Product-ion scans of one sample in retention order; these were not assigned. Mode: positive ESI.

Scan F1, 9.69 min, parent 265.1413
[101.0588 8.97; 119.0464 12.45; 165.0527 14.83; 171.1120 9.89; 172.0990 7.87; 186.1096 10.25; 195.1449 7.32; 205.0657 9.16; 206.1432 6.23; 209.1260 14.28; 212.1172 12.82; 218.1179 7.32; 221.1732 6.04; 228.9872 9.70; 233.1697 5.31; 249.1509 12.45; 251.1091 5.49; 263.1295 6.77; 263.1682 9.70; 263.2294 6.59; 265.1387 100.00]

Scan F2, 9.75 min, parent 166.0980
[87.0460 17.44; 87.0608 8.26; 91.0548 7.51; 108.0795 8.82; 123.0864 10.69; 124.0862 100.00; 125.0846 16.70; 125.1061 10.13; 125.8499 3.75; 126.0775 12.76; 139.0848 15.94; 148.0850 20.45; 149.0869 9.94; 149.1354 9.19; 150.0814 7.69; 151.0865 8.44; 161.0292 9.38; 166.0995 69.43]

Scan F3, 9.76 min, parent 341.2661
[107.9680 11.29; 110.0748 15.49; 123.0798 14.44; 126.0752 12.07; 137.0944 14.17; 162.9090 14.17; 163.1132 13.65; 169.0506 16.80; 228.1485 14.17; 249.1438 11.29; 258.2216 13.92; 275.1732 12.34; 283.1449 14.70; 296.2321 11.81; 299.1235 14.97; 301.2177 13.12; 325.2050 17.59; 326.1342 11.29; 339.1734 13.12; 339.2090 15.75; 339.2419 15.75; 341.2662 100.00]

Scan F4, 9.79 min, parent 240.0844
[87.0459 20.57; 90.9751 20.17; 111.0782 19.76; 126.0774 18.54; 129.0728 19.76; 137.0827 21.37; 139.0238 12.10; 142.1565 24.19; 155.1131 27.03; 158.0797 38.72; 169.1022 17.33; 172.0959 100.00; 173.0965 15.72; 174.0131 27.83; 180.0571 15.32; 184.1401 6.45; 194.0855 17.33; 197.1046 18.54; 198.1219 27.03; 224.1334 25.42; 238.0641 15.72; 240.0835 77.44]

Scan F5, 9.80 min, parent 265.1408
[80.9467 13.15; 95.1326 1.55; 97.0090 1.55; 165.0882 13.92; 166.1162 18.04; 183.0680 7.99; 199.0829 11.08; 207.1279 16.75; 222.1230 12.89; 223.0899 14.95; 248.2314 10.83; 249.1454 13.92; 251.9790 8.50; 263.2968 14.17; 265.1402 100.00]

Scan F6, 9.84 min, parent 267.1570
[87.0441 6.14; 101.0590 14.33; 112.0715 3.30; 122.0738 4.69; 133.1084 4.75; 139.1129 5.02; 150.0983 4.10; 158.9646 3.24; 161.1351 6.93; 172.0945 12.61; 173.1069 10.96; 186.1129 35.21; 187.1130 6.87; 201.1245 3.04; 207.1260 4.49; 208.0933 6.08; 209.1078 3.50; 224.1185 3.43; 238.1162 5.35; 249.1471 8.26; 250.1435 5.09; 267.1578 100.00]

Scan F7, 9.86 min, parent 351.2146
[111.0908 10.61; 133.0878 17.47; 142.0925 8.39; 151.0986 10.78; 167.1843 9.08; 190.1010 8.39; 191.1083 8.22; 195.1197 8.91; 217.0806 16.96; 225.1077 7.70; 241.1259 11.13; 251.1750 9.25; 298.1958 11.13; 308.8946 12.67; 333.2033 17.64; 333.3095 13.01; 334.2184 12.50; 334.3093 7.70; 335.2845 24.66; 336.2880 20.03; 349.1965 49.66; 351.2147 100.00]

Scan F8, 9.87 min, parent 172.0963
[87.0422 65.19; 101.0527 56.25; 109.0635 46.44; 158.0835 47.31; 172.0941 100.00]

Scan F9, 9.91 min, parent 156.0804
[109.0760 5.99; 113.0714 8.98; 136.1069 8.71; 156.0801 100.00]

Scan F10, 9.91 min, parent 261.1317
[109.0739 29.32; 135.0814 33.50; 137.0898 26.17; 162.1006 26.71; 172.0936 24.08; 188.1463 34.55; 188.9899 23.56; 191.1441 26.17; 197.1187 29.32; 201.0767 25.12; 201.1331 34.55; 201.1698 27.22; 202.1302 27.22; 203.0832 25.12; 204.1385 23.56; 207.1433 25.66; 215.1448 26.17; 220.1866 36.65; 238.0120 25.66; 244.1484 29.32; 245.1185 23.03; 261.1355 100.00]

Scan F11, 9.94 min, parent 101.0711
[100.0905 40.09; 101.0710 100.00]

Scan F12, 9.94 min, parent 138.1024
[96.0695 6.71; 97.0739 16.60; 110.1103 7.65; 121.0789 11.94; 135.1114 9.14; 138.1021 100.00]

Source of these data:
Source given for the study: environmental samples
Acquired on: maXis
Setting: houses along an urbanization gradient, Amazon
Material: house surface swab
Project: Amazon urbanization - housing analysis
